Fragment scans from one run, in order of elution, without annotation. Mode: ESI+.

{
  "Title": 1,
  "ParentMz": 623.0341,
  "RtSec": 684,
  "ions": {"248.9770": 4,"269.1356": 4,"269.9366": 9,"291.9434": 4,"329.9576": 9,"331.9527": 10,"332.9977": 5,"337.1061": 4,"351.9605": 8,"365.1381": 10,"393.9721": 17,"395.9645": 5,"411.9826": 7,"413.9744": 13,"415.9771": 10,"455.9888": 23,"457.9846": 7,"475.9961": 18,"477.0060": 4,"477.9894": 27,"478.9827": 5,"540.0054": 98,"541.0079": 6,"558.0186": 29,"620.4080": 4,"621.3546": 4,"621.4125": 5,"623.0321": 100}
}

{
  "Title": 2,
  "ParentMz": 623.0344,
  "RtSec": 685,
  "ions": {"125.9926": 4,"267.9354": 5,"269.9352": 5,"289.9433": 9,"290.9275": 4,"291.9423": 9,"311.9440": 6,"329.9614": 5,"331.9507": 10,"351.9636": 8,"353.9587": 5,"365.1376": 8,"373.9638": 4,"393.9686": 18,"395.9684": 4,"411.9828": 6,"413.9770": 14,"415.9722": 11,"455.9871": 20,"457.9847": 7,"475.9933": 22,"477.9912": 34,"540.0048": 100,"541.0061": 11,"558.0172": 31,"559.0189": 5,"621.4088": 8,"623.0314": 100}
}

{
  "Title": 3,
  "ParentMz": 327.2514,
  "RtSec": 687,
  "ions": {"100.0858": 8,"109.1000": 5,"125.0587": 5,"147.1171": 11,"151.1107": 8,"152.0540": 5,"159.0686": 6,"165.0687": 7,"167.1094": 5,"172.1628": 7,"173.1121": 6,"189.0922": 5,"212.0551": 5,"239.1579": 6,"250.9855": 7,"262.2322": 5,"263.1004": 8,"264.2402": 5,"265.1768": 6,"270.2824": 6,"280.1579": 9,"291.1888": 5,"325.2186": 11,"327.2503": 100}
}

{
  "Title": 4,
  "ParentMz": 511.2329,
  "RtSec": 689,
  "ions": {"104.1138": 4,"121.0979": 3,"135.1144": 3,"163.0798": 3,"177.1149": 3,"179.1115": 3,"189.1650": 3,"210.0687": 3,"228.1281": 3,"233.0777": 14,"234.0823": 5,"243.1017": 4,"261.1170": 13,"266.1590": 3,"273.1017": 3,"279.1267": 3,"279.2261": 3,"287.2382": 3,"301.1410": 6,"331.1501": 3,"389.1941": 30,"389.2419": 5,"390.2003": 6,"448.2043": 4,"508.3234": 6,"509.2953": 5,"509.3432": 11,"511.2290": 100}
}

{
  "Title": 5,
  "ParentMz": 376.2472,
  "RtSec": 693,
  "ions": {"95.0843": 4,"105.0320": 11,"119.0526": 2,"136.1144": 5,"137.0977": 4,"141.0949": 2,"149.0606": 26,"150.0670": 2,"155.1079": 3,"157.0481": 1,"179.1077": 2,"180.1013": 1,"191.0046": 2,"191.0650": 2,"200.1261": 3,"203.1755": 1,"226.1173": 2,"227.1082": 2,"245.1196": 2,"249.1148": 1,"264.1211": 19,"264.1593": 2,"265.1258": 2,"316.2220": 11,"341.2050": 3,"356.1635": 2,"359.3080": 2,"376.2457": 100}
}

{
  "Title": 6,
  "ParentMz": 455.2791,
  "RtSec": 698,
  "ions": {"95.0845": 5,"99.0806": 3,"105.0703": 3,"107.0863": 3,"121.0704": 3,"133.0862": 5,"143.1008": 2,"159.0662": 2,"165.0629": 2,"165.0912": 3,"181.0946": 2,"197.1311": 4,"209.1166": 3,"225.1227": 2,"233.0758": 2,"235.1804": 3,"236.1626": 5,"247.2048": 3,"281.1803": 5,"291.2339": 4,"293.1694": 7,"294.1790": 3,"324.1752": 2,"340.1591": 3,"350.2161": 2,"394.2608": 2,"394.3042": 3,"455.2754": 100}
}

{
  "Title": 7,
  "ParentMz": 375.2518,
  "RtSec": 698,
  "ions": {"105.0351": 18,"109.1037": 7,"111.0131": 3,"122.1042": 3,"125.1297": 3,"149.0596": 73,"150.0659": 5,"175.1530": 4,"180.1785": 4,"187.0463": 3,"189.1718": 4,"219.1367": 4,"224.1241": 5,"230.9947": 3,"235.2559": 4,"236.1632": 3,"239.1642": 4,"264.1211": 4,"264.2690": 3,"285.0135": 5,"303.1556": 3,"306.2862": 6,"307.2708": 4,"325.2890": 4,"341.2126": 4,"342.2249": 4,"373.2307": 9,"375.2487": 100}
}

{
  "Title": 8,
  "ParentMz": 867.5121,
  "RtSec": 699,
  "ions": {"102.0705": 1,"111.0872": 2,"171.1220": 2,"201.1278": 2,"275.1080": 2,"365.1375": 2,"554.0085": 26,"555.0135": 6,"556.0062": 4,"627.4253": 3,"685.4300": 3,"686.0810": 2,"687.4467": 3,"688.4438": 3,"745.4527": 5,"747.4577": 10,"748.4651": 3,"805.4550": 7,"806.4769": 4,"807.4831": 14,"808.4963": 9,"809.4980": 3,"863.4866": 2,"864.4844": 2,"865.3309": 1,"865.4894": 28,"865.6151": 2,"867.5058": 100}
}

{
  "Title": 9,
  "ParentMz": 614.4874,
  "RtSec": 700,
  "ions": {"115.1106": 100,"121.1013": 29,"135.0817": 34,"137.1328": 34,"138.1302": 33,"149.0598": 54,"167.0573": 34,"169.1213": 29,"173.1529": 98,"177.1125": 44,"179.1451": 29,"189.1592": 36,"191.0636": 29,"265.1664": 32,"265.2460": 34,"303.1272": 29,"315.1852": 81,"317.1800": 37,"319.2244": 43,"335.1777": 38,"337.1052": 72,"343.2338": 31,"359.2859": 31,"385.2013": 39,"517.2842": 32,"611.3502": 29,"611.4075": 39,"612.3854": 41}
}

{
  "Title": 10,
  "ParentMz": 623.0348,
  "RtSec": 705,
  "ions": {"248.9804": 5,"289.9420": 4,"331.9508": 6,"337.1024": 7,"351.9624": 7,"353.9572": 7,"393.9725": 20,"395.9686": 4,"411.9721": 5,"413.9783": 12,"415.9723": 8,"416.9552": 4,"441.2963": 4,"455.9903": 17,"457.9879": 6,"475.9944": 16,"477.9874": 37,"501.3162": 12,"502.3099": 5,"503.3305": 5,"540.0043": 86,"541.0060": 12,"558.0162": 29,"561.3375": 14,"562.3439": 5,"565.3718": 7,"621.3633": 41,"623.0319": 100}
}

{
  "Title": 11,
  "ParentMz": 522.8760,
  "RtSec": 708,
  "ions": {"117.0930": 13,"157.1194": 11,"175.1309": 13,"192.0695": 5,"215.1285": 12,"233.0780": 38,"233.1711": 15,"293.2119": 17,"313.1958": 10,"327.2001": 7,"331.2092": 11,"389.2508": 11,"401.3058": 13,"402.3044": 9,"403.3106": 9,"429.2799": 5,"447.2867": 21,"448.2983": 7,"460.3196": 5,"461.3251": 27,"462.3301": 7,"463.3073": 18,"463.3385": 22,"464.3398": 8,"487.3208": 5,"505.3295": 17,"520.3365": 12,"521.3445": 100}
}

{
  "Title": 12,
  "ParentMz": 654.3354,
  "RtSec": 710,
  "ions": {"147.1190": 4,"149.0600": 2,"163.1115": 6,"219.1783": 3,"239.0482": 3,"267.1223": 9,"323.1869": 17,"337.0226": 17,"337.1056": 30,"338.0280": 4,"338.1105": 5,"365.1377": 3,"393.0866": 21,"415.1707": 3,"433.1826": 2,"469.1211": 5,"471.2377": 5,"525.1805": 31,"526.1794": 8,"527.2939": 4,"581.2418": 100,"582.2473": 38,"583.2489": 7,"637.3049": 66,"638.3082": 23,"639.3113": 3,"651.4011": 3,"651.4752": 4}
}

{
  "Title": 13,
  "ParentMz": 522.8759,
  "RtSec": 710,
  "ions": {"115.0754": 9,"117.0915": 39,"133.0858": 9,"157.1190": 15,"175.1341": 25,"233.0796": 13,"233.1764": 17,"293.2127": 12,"313.2003": 19,"331.2073": 29,"371.2417": 10,"387.2316": 8,"389.2498": 49,"390.2613": 10,"401.3065": 14,"403.2878": 11,"403.3186": 26,"404.2843": 8,"447.2945": 45,"448.3040": 10,"461.3231": 34,"463.2985": 29,"463.3377": 51,"464.3419": 12,"503.3173": 13,"505.3383": 29,"520.3292": 13,"521.3450": 100}
}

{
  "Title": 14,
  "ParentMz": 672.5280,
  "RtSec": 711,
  "ions": {"115.1114": 33,"117.0904": 12,"123.1182": 12,"173.1526": 100,"177.0911": 11,"205.0908": 17,"231.1960": 13,"260.1649": 40,"261.1578": 14,"267.1235": 89,"288.1613": 25,"306.1678": 74,"323.1870": 99,"324.1849": 47,"325.1861": 14,"338.1189": 12,"365.1455": 18,"415.1767": 22,"425.2716": 15,"433.1824": 25,"461.2866": 12,"469.2444": 12,"527.2996": 14,"528.2999": 20,"616.3816": 28,"669.3629": 18,"669.4179": 43,"670.4157": 16}
}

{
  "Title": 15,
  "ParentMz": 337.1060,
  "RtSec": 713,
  "ions": {"97.0854": 7,"110.0657": 7,"135.8682": 6,"137.1296": 5,"139.0788": 8,"149.1301": 7,"152.1149": 7,"163.0737": 6,"192.9797": 8,"193.0982": 6,"206.1139": 6,"227.0238": 8,"235.1416": 6,"247.0117": 5,"256.2570": 5,"274.0769": 6,"288.1936": 5,"292.1349": 5,"295.1749": 5,"296.3319": 6,"319.1984": 6,"321.1252": 5,"335.1384": 9,"335.2480": 5,"335.3329": 6,"337.1043": 100}
}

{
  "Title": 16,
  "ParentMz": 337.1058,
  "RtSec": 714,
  "ions": {"109.0662": 5,"111.0810": 8,"145.0997": 6,"165.0807": 7,"172.0921": 7,"175.1106": 5,"209.0984": 7,"209.1321": 8,"210.9939": 8,"212.1998": 7,"221.1119": 5,"247.0142": 13,"253.1616": 5,"260.1284": 7,"263.1767": 8,"277.1202": 8,"279.1282": 10,"279.1512": 7,"291.2213": 7,"292.1508": 10,"294.2668": 7,"319.1875": 7,"319.2214": 6,"335.1749": 10,"335.2513": 10,"335.3405": 11,"337.1027": 100}
}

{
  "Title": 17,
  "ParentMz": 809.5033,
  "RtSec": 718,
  "ions": {"123.1206": 1,"137.1327": 2,"153.0953": 2,"189.1670": 2,"337.1084": 2,"428.3915": 2,"468.2422": 1,"477.3187": 2,"481.3137": 1,"534.3339": 2,"569.4190": 5,"627.4252": 3,"629.4302": 5,"630.4437": 3,"687.4338": 8,"688.4518": 2,"689.4585": 7,"690.4572": 9,"691.5172": 2,"747.4696": 10,"748.4850": 5,"749.4751": 24,"750.4798": 9,"751.4896": 3,"805.4777": 4,"806.5039": 2,"807.4837": 32,"809.5008": 100}
}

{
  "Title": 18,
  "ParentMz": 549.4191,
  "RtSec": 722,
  "ions": {"108.0829": 12,"115.0736": 22,"117.0911": 66,"157.1225": 28,"175.1327": 48,"186.1250": 14,"233.1748": 60,"273.1646": 16,"291.2133": 19,"313.1985": 41,"331.2091": 40,"371.2383": 19,"389.2512": 92,"390.2550": 23,"429.2811": 22,"429.3269": 15,"431.3140": 17,"447.2944": 100,"448.3021": 23,"487.3289": 23,"489.3543": 18,"490.3593": 12,"491.3431": 14,"503.3207": 17,"505.3310": 28,"506.3438": 18,"546.3793": 12,"547.3588": 69}
}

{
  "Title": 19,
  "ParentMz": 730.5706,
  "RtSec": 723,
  "ions": {"95.0838": 9,"115.1114": 29,"117.0901": 30,"133.0963": 10,"173.1540": 100,"175.1361": 15,"181.0848": 16,"191.1775": 11,"193.1505": 9,"221.1512": 10,"227.1247": 24,"231.2112": 12,"233.1853": 11,"289.2437": 11,"295.1523": 10,"305.1856": 9,"337.1012": 54,"383.1729": 9,"413.3470": 35,"418.2926": 61,"419.2968": 19,"545.3315": 9,"615.3892": 9,"675.4183": 10,"727.4669": 30,"727.9729": 32,"728.4865": 25,"729.0005": 16}
}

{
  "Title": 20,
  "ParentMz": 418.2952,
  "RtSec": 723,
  "ions": {"95.0903": 3,"123.0847": 3,"127.0925": 2,"130.9492": 3,"135.1210": 2,"137.0626": 3,"155.0716": 3,"166.1082": 2,"172.0612": 3,"183.0671": 5,"215.1815": 2,"228.0980": 2,"229.1423": 3,"234.1124": 3,"257.1927": 3,"264.1704": 2,"279.1719": 3,"291.1690": 3,"304.1544": 4,"306.1680": 23,"307.1692": 2,"336.2299": 11,"361.2617": 2,"381.2901": 15,"382.2870": 6,"416.2369": 3,"416.2756": 3,"418.2919": 100}
}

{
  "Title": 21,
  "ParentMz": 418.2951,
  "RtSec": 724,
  "ions": {"99.0680": 3,"112.1193": 3,"117.0611": 3,"127.0739": 7,"136.1162": 2,"137.0604": 6,"141.0917": 4,"155.0701": 7,"159.0494": 4,"167.0655": 2,"183.0664": 3,"198.1883": 2,"225.1611": 6,"236.1287": 4,"279.1695": 5,"304.1498": 3,"305.1805": 4,"306.1689": 16,"331.1734": 4,"331.2187": 3,"336.2324": 5,"337.2370": 3,"359.2783": 3,"361.2679": 3,"381.2864": 20,"382.2947": 5,"416.2784": 6,"418.2924": 100}
}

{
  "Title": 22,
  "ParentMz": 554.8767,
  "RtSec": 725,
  "ions": {"117.0910": 4,"175.1335": 4,"186.1263": 5,"223.0624": 33,"224.0633": 7,"225.0440": 17,"233.1738": 5,"281.0481": 7,"285.0075": 18,"286.0108": 4,"299.0609": 29,"300.0590": 4,"313.2005": 5,"331.2110": 8,"355.0687": 56,"356.0695": 16,"357.0676": 10,"359.0269": 6,"371.0996": 10,"389.2487": 10,"447.2904": 17,"448.2975": 5,"503.3207": 5,"505.3348": 10,"506.3372": 5,"553.3214": 6,"553.3676": 8,"554.8717": 100}
}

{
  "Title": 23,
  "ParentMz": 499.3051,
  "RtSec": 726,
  "ions": {"95.0500": 3,"95.0851": 3,"107.0856": 3,"111.1180": 3,"123.1192": 2,"149.0620": 6,"149.0805": 3,"149.1305": 5,"165.0883": 58,"166.0866": 5,"167.1079": 3,"179.1070": 2,"181.0807": 3,"181.1202": 28,"198.0734": 5,"209.1566": 3,"211.0260": 4,"227.0288": 5,"237.1267": 3,"240.0347": 3,"252.1247": 3,"253.1739": 9,"325.2312": 5,"328.2115": 3,"331.1879": 3,"451.2700": 3,"497.2983": 4,"499.3044": 100}
}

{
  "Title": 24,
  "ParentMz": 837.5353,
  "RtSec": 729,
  "ions": {"125.0982": 2,"243.1600": 2,"313.2704": 2,"355.3090": 2,"437.3113": 2,"495.3399": 2,"595.4297": 3,"597.4399": 2,"655.4537": 3,"657.4636": 6,"658.4546": 3,"715.4772": 6,"716.4979": 2,"717.4879": 10,"718.4956": 5,"719.4895": 2,"775.4945": 10,"776.4379": 2,"776.5126": 2,"777.5126": 21,"778.5156": 10,"781.4700": 2,"833.5014": 4,"833.5684": 2,"834.5040": 4,"835.3547": 2,"835.5173": 25,"837.5294": 100}
}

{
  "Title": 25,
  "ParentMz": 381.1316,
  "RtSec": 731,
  "ions": {"112.0679": 2,"125.0992": 2,"126.0904": 2,"137.0940": 2,"150.0633": 3,"178.0819": 2,"193.0877": 2,"205.1888": 2,"206.0847": 2,"206.1215": 2,"210.1619": 2,"219.0971": 3,"225.1616": 4,"234.1182": 3,"237.1205": 2,"261.1505": 2,"263.1360": 2,"264.1737": 2,"288.2079": 2,"289.2149": 2,"291.1706": 14,"292.1712": 5,"293.1666": 2,"322.1344": 2,"336.2328": 8,"360.2990": 2,"378.3231": 2,"381.1296": 100}
}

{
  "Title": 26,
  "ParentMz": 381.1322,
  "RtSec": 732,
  "ions": {"108.0893": 2,"109.1043": 3,"126.0940": 5,"139.0825": 4,"160.1070": 2,"161.1314": 2,"178.1205": 4,"206.0767": 3,"225.1563": 4,"226.1593": 3,"233.0925": 3,"234.1156": 8,"236.1196": 3,"251.1202": 2,"253.1071": 2,"265.0544": 2,"279.1692": 5,"291.1657": 10,"292.1747": 6,"319.1503": 3,"320.1844": 3,"322.2186": 4,"336.2289": 13,"337.2343": 4,"364.3213": 2,"379.1777": 3,"379.2183": 4,"381.1288": 100}
}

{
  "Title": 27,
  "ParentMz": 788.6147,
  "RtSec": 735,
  "ions": {"115.1127": 75,"117.0934": 38,"123.1119": 15,"145.1073": 11,"173.1524": 100,"215.1779": 18,"231.1972": 37,"233.1744": 41,"243.2104": 18,"251.1251": 17,"260.2396": 46,"261.2295": 19,"275.1642": 11,"278.2438": 12,"280.2643": 16,"289.1745": 11,"374.3051": 10,"424.3834": 12,"588.5299": 21,"589.5369": 11,"608.5579": 13,"624.5413": 11,"729.4720": 16,"733.4990": 11,"757.0285": 11,"785.6826": 11,"786.5824": 15,"788.6061": 57}
}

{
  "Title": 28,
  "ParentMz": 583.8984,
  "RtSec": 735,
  "ions": {"117.0907": 6,"175.1320": 5,"186.1282": 3,"215.1428": 3,"233.1764": 3,"244.1699": 1,"255.1532": 2,"291.2140": 2,"313.2003": 3,"325.2060": 2,"331.2119": 4,"371.2392": 5,"372.2537": 2,"381.2759": 1,"389.2500": 15,"390.2474": 5,"429.2766": 2,"447.2923": 14,"448.2911": 4,"505.3333": 11,"506.3397": 3,"521.3880": 3,"545.3615": 2,"563.3785": 7,"564.3832": 2,"581.3564": 2,"582.3677": 2,"583.8926": 100}
}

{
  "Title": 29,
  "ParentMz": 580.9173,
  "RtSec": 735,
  "ions": {"108.0869": 9,"117.0913": 57,"157.1222": 29,"175.1329": 72,"186.1262": 9,"197.1133": 9,"223.1456": 10,"233.1756": 59,"291.2146": 11,"313.1999": 27,"331.2112": 41,"371.2389": 35,"389.2523": 100,"390.2560": 18,"429.2829": 14,"445.2755": 17,"447.2940": 92,"448.2973": 26,"449.3089": 9,"487.3226": 9,"503.3174": 11,"505.3359": 71,"506.3367": 17,"521.3972": 11,"561.3604": 10,"563.3738": 35,"564.3643": 11,"577.3976": 10}
}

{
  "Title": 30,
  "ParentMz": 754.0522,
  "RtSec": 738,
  "ions": {"115.1119": 35,"117.0919": 18,"157.1224": 5,"173.1545": 99,"174.1600": 7,"175.1364": 17,"185.1345": 14,"203.1309": 8,"214.1568": 8,"231.1958": 38,"232.1967": 5,"233.1774": 21,"243.1796": 10,"289.2367": 12,"291.2163": 6,"301.2140": 6,"311.2340": 6,"313.1996": 5,"347.2815": 9,"371.2329": 9,"387.2779": 5,"407.2984": 5,"429.2918": 8,"691.4758": 12,"692.4677": 7,"750.4831": 8,"751.5005": 100,"752.4998": 52}
}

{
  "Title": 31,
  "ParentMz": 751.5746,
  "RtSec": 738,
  "ions": {"101.0952": 7,"115.0783": 6,"115.1119": 26,"117.0911": 22,"173.1543": 100,"174.1582": 14,"175.1342": 27,"185.1342": 9,"214.1549": 13,"231.1946": 43,"233.1736": 22,"249.2118": 6,"269.7221": 7,"289.2398": 11,"291.2146": 12,"307.2426": 9,"347.2768": 8,"349.2557": 6,"369.2628": 6,"429.2776": 9,"631.4362": 8,"631.4742": 7,"689.4583": 11,"691.4760": 15,"692.4968": 7,"748.4641": 8,"748.5187": 5,"749.4811": 77}
}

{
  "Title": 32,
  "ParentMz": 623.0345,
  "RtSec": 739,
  "ions": {"204.9751": 8,"247.9380": 4,"288.1244": 5,"289.9431": 6,"290.9209": 6,"329.9541": 4,"331.9527": 13,"351.9664": 9,"353.9500": 4,"373.9634": 4,"393.9707": 22,"413.9742": 21,"415.9585": 7,"416.9606": 6,"455.9836": 15,"457.9840": 9,"475.9898": 10,"477.9884": 33,"495.9899": 6,"540.0054": 100,"540.9999": 9,"558.0156": 31,"563.3476": 7,"620.4789": 5,"621.3467": 7,"621.4424": 11,"623.0333": 100}
}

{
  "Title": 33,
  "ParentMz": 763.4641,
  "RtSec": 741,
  "ions": {"177.1152": 6,"291.1587": 6,"292.1606": 3,"319.1595": 5,"337.1661": 7,"371.1764": 4,"421.2247": 3,"429.2348": 3,"451.2992": 5,"523.3830": 3,"531.2953": 4,"583.3926": 5,"584.3914": 3,"643.4112": 14,"644.4222": 6,"645.4360": 3,"703.4338": 25,"703.5259": 4,"704.4377": 15,"705.4521": 5,"705.5015": 3,"706.4481": 4,"759.4713": 3,"760.4108": 3,"760.4432": 3,"761.4987": 8,"761.5735": 3,"763.4590": 100}
}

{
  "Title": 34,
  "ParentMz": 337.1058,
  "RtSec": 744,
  "ions": {"109.1001": 2,"131.0887": 4,"140.1104": 3,"150.0936": 3,"151.0681": 3,"167.0668": 3,"181.1079": 3,"194.0688": 3,"195.0826": 3,"208.1144": 3,"210.9876": 2,"214.9904": 2,"217.1986": 3,"219.1700": 3,"224.1290": 100,"225.1347": 10,"227.0852": 4,"233.1335": 3,"235.1350": 3,"254.1404": 4,"255.1343": 2,"291.1623": 3,"293.1813": 3,"294.1724": 3,"295.1713": 4,"322.1501": 3,"335.2161": 3,"337.1012": 17}
}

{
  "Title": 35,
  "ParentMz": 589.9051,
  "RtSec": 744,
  "ions": {"133.0878": 100,"144.0769": 10,"166.0946": 22,"175.0978": 11,"177.1127": 86,"188.0997": 24,"197.2292": 13,"221.1423": 14,"249.1111": 11,"265.1639": 13,"276.1538": 12,"283.1749": 30,"289.1660": 15,"327.2035": 10,"329.3085": 16,"333.1975": 26,"377.2121": 48,"378.2223": 11,"419.2501": 9,"421.2411": 10,"525.2997": 10,"531.3589": 17,"557.3999": 14,"569.3270": 10,"570.3262": 10,"587.3317": 16,"587.4216": 21,"587.5450": 15}
}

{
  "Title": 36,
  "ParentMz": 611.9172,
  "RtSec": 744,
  "ions": {"117.0921": 32,"133.0856": 81,"134.0945": 26,"144.0727": 18,"155.0988": 23,"166.0899": 41,"177.1116": 100,"188.1021": 37,"199.1185": 19,"210.1169": 38,"221.1397": 22,"232.1276": 23,"233.1784": 20,"283.1760": 31,"313.1978": 23,"327.2025": 20,"329.3061": 18,"333.1866": 43,"356.0718": 19,"377.2169": 63,"389.2526": 19,"421.2489": 18,"425.3367": 16,"447.2976": 22,"549.3625": 15,"609.3052": 19,"609.4129": 47,"610.4008": 27}
}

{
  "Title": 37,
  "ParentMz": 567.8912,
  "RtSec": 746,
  "ions": {"102.0678": 12,"117.0910": 22,"133.0860": 100,"134.0903": 18,"144.0785": 42,"155.1016": 12,"164.1042": 13,"166.0903": 25,"177.1140": 61,"188.1022": 34,"221.1382": 24,"239.1408": 14,"282.2773": 16,"283.1707": 21,"310.3138": 14,"327.1979": 14,"331.1705": 24,"333.1849": 31,"375.2004": 16,"377.2133": 46,"419.2212": 18,"421.2348": 15,"445.3345": 13,"505.3582": 15,"565.3661": 53,"566.3746": 18}
}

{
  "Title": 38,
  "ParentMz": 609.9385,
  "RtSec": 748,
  "ions": {"108.0852": 33,"117.0929": 72,"157.1021": 24,"157.1255": 23,"175.1324": 94,"186.1232": 19,"215.1630": 18,"233.1746": 57,"255.1568": 17,"291.2156": 26,"313.1980": 28,"331.2118": 35,"355.0670": 27,"371.2399": 20,"389.2512": 87,"390.2530": 21,"429.2734": 15,"445.2794": 15,"447.2927": 100,"448.2986": 26,"487.3253": 13,"503.3205": 15,"505.3316": 69,"506.3377": 20,"563.3763": 55,"607.3726": 14,"607.4078": 14,"608.3780": 22}
}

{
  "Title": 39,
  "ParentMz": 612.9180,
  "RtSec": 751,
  "ions": {"117.0900": 6,"157.1052": 3,"175.1329": 7,"186.1217": 4,"233.1745": 4,"255.1583": 4,"283.2599": 3,"291.2200": 2,"313.1972": 5,"331.2095": 5,"371.2437": 3,"387.2350": 2,"389.2527": 14,"390.2497": 4,"445.2793": 2,"447.2916": 19,"448.2943": 5,"487.3230": 4,"503.3206": 3,"505.3364": 10,"506.3316": 4,"545.3738": 2,"563.3723": 10,"564.3748": 4,"603.4157": 2,"611.2554": 2,"611.3864": 4,"612.9152": 100}
}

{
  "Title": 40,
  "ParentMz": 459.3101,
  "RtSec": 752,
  "ions": {"143.0852": 1,"178.1659": 1,"188.0682": 1,"221.1663": 1,"236.1365": 1,"249.2717": 1,"263.1528": 1,"285.1861": 1,"401.2211": 1,"401.2639": 1,"457.2298": 1,"457.3497": 48,"459.3074": 100}
}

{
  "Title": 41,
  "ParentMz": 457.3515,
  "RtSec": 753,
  "ions": {"97.0962": 1,"109.1004": 1,"121.0670": 1,"123.0443": 1,"123.1169": 1,"135.1201": 1,"137.1417": 1,"149.1289": 1,"161.0955": 1,"167.0642": 1,"177.1005": 1,"177.1653": 4,"182.0842": 1,"189.1622": 1,"190.1627": 1,"191.1785": 1,"203.1373": 1,"229.1899": 1,"237.1122": 1,"255.1321": 1,"259.2433": 3,"267.1231": 1,"349.1597": 1,"443.3612": 1,"454.3498": 1,"455.2181": 1,"455.3558": 2,"457.3496": 100}
}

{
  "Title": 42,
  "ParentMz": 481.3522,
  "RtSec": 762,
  "ions": {"101.0614": 2,"124.0802": 2,"125.0582": 2,"134.0909": 2,"151.0788": 2,"154.1179": 2,"155.1091": 2,"167.1370": 2,"169.1042": 2,"180.0813": 2,"189.1624": 2,"193.0832": 2,"199.0866": 2,"207.0305": 2,"223.0607": 2,"225.0427": 2,"265.1226": 2,"266.0458": 2,"270.3138": 2,"284.0322": 2,"333.1638": 2,"351.2053": 2,"359.3234": 2,"364.1747": 2,"419.3112": 2,"435.0379": 2,"479.3228": 3,"481.3481": 100}
}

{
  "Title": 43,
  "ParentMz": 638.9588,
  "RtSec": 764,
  "ions": {"115.0743": 26,"117.0913": 91,"133.0880": 18,"157.1225": 45,"175.1333": 100,"186.1225": 32,"233.1732": 47,"255.1554": 20,"291.2141": 29,"302.2022": 15,"313.1990": 19,"331.2119": 33,"335.1965": 36,"371.2384": 15,"389.2460": 82,"425.3073": 16,"447.2899": 83,"448.2979": 21,"477.3183": 34,"487.3198": 17,"505.3340": 53,"506.3352": 18,"545.3635": 17,"563.3759": 49,"564.3818": 19,"621.4179": 27,"637.3827": 25,"637.4240": 47}
}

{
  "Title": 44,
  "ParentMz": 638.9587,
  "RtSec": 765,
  "ions": {"99.0818": 17,"108.0857": 16,"117.0920": 100,"118.0958": 14,"157.1239": 18,"175.1326": 75,"186.1241": 42,"233.1747": 63,"273.1851": 15,"313.1999": 33,"331.2057": 23,"335.1934": 23,"353.2055": 20,"363.2600": 17,"371.2382": 17,"381.2775": 20,"389.2512": 77,"423.2855": 14,"447.2916": 96,"448.2980": 15,"477.3177": 32,"503.3162": 23,"505.3324": 66,"506.3358": 27,"563.3772": 42,"621.4141": 47,"622.4186": 14,"637.4274": 44}
}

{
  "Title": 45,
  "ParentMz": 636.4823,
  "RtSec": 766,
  "ions": {"108.0860": 15,"115.0758": 16,"117.0913": 70,"157.1242": 23,"175.1326": 100,"186.1262": 40,"233.1741": 63,"234.1797": 14,"269.1477": 12,"291.2139": 20,"313.1962": 21,"331.2089": 14,"367.2667": 12,"371.2340": 23,"381.2794": 18,"389.2502": 62,"425.3090": 17,"447.2924": 74,"448.3041": 19,"465.3372": 13,"503.3252": 13,"505.3346": 54,"506.3414": 13,"553.4173": 13,"561.3583": 12,"563.3717": 47,"621.4155": 24,"633.4177": 15}
}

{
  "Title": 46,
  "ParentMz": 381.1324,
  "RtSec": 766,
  "ions": {"113.0679": 4,"122.0705": 4,"126.0912": 8,"153.0874": 3,"157.1370": 3,"165.1146": 3,"166.0833": 3,"180.0980": 7,"198.0940": 4,"219.1626": 3,"234.1095": 9,"236.1261": 8,"237.1104": 8,"250.1388": 3,"253.1389": 3,"265.1456": 5,"279.0820": 4,"279.1685": 12,"283.0782": 3,"291.1737": 16,"291.7499": 4,"292.1795": 7,"295.1944": 5,"336.2284": 12,"337.2358": 6,"363.3403": 3,"379.2704": 8,"381.1318": 100}
}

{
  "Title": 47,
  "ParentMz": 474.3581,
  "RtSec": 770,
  "ions": {"105.0352": 3,"109.0685": 3,"133.0963": 3,"141.0708": 4,"155.0684": 14,"165.0556": 3,"166.1632": 4,"167.0666": 2,"182.1937": 3,"183.1099": 3,"197.0830": 5,"203.1431": 3,"203.1775": 3,"208.1050": 3,"214.1227": 3,"215.1009": 3,"216.0680": 3,"250.1027": 4,"251.1066": 3,"273.1462": 3,"279.1167": 2,"360.2133": 7,"362.2284": 15,"363.2407": 7,"471.3159": 3,"471.3608": 8,"472.3608": 13,"474.3537": 100}
}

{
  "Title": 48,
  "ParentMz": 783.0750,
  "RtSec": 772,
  "ions": {"115.1111": 21,"117.0924": 41,"133.0871": 8,"173.1536": 100,"175.1324": 28,"185.1326": 12,"203.1645": 9,"214.1538": 23,"231.1937": 42,"232.1996": 11,"233.1735": 31,"289.2340": 9,"291.2179": 12,"313.1996": 9,"369.2570": 8,"371.2368": 8,"387.2753": 7,"429.2728": 9,"483.3742": 8,"487.3267": 11,"719.4973": 10,"720.4994": 12,"779.5272": 68,"780.5351": 41,"780.6049": 9,"781.3475": 7,"781.5381": 27,"783.0702": 7}
}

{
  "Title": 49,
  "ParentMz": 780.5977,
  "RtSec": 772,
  "ions": {"115.1122": 39,"117.0936": 23,"118.0918": 10,"173.1532": 100,"174.1528": 11,"175.1343": 32,"214.1590": 10,"231.1929": 25,"232.2007": 9,"233.1753": 38,"243.1790": 16,"269.7215": 11,"289.2338": 14,"307.2493": 9,"347.2830": 13,"355.0651": 10,"405.3269": 12,"429.0848": 10,"445.3182": 13,"463.3673": 9,"465.3460": 11,"659.4711": 12,"719.5044": 11,"777.4695": 15,"777.5281": 33,"778.5123": 30,"778.5978": 11,"779.0065": 9}
}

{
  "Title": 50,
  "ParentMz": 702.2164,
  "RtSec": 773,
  "ions": {"149.0441": 7,"167.0533": 12,"223.0630": 47,"224.0630": 12,"225.0434": 25,"266.9969": 8,"281.0498": 11,"285.0101": 26,"286.0089": 7,"297.0772": 9,"299.0608": 67,"300.0612": 16,"301.0587": 9,"303.0196": 14,"341.0247": 10,"355.0699": 100,"356.0695": 33,"357.0661": 17,"359.0278": 52,"360.0292": 16,"361.0225": 10,"371.1050": 24,"372.0985": 6,"373.0848": 12,"429.0868": 27,"430.0860": 8,"431.0855": 7,"445.1187": 5}
}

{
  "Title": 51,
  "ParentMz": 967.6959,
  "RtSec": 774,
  "ions": {"117.0968": 2,"118.0921": 2,"173.1594": 5,"174.1538": 2,"187.1310": 3,"190.1520": 3,"225.0462": 2,"227.2033": 2,"232.2056": 2,"309.2802": 4,"348.2886": 2,"382.1391": 2,"387.2430": 2,"429.0714": 2,"461.9415": 2,"539.4091": 2,"553.3880": 2,"613.4711": 2,"815.5034": 2,"908.6863": 3,"936.5342": 2,"963.5953": 2,"963.7247": 4,"963.7648": 4,"964.5692": 5,"965.5756": 5,"965.7175": 2,"967.6900": 100}
}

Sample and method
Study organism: Colostethus panamansis
Acquired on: maXis
Study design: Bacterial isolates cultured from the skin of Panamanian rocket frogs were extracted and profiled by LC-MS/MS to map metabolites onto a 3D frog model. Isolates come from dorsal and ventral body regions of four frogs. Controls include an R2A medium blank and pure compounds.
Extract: ethyl acetate
Medium: R2A broth
Setting: dorsal skin
Title: 3D molecular cartography of the Panamanian rocket frog Colostethus panamansis (Dendrobatidae)
Tags: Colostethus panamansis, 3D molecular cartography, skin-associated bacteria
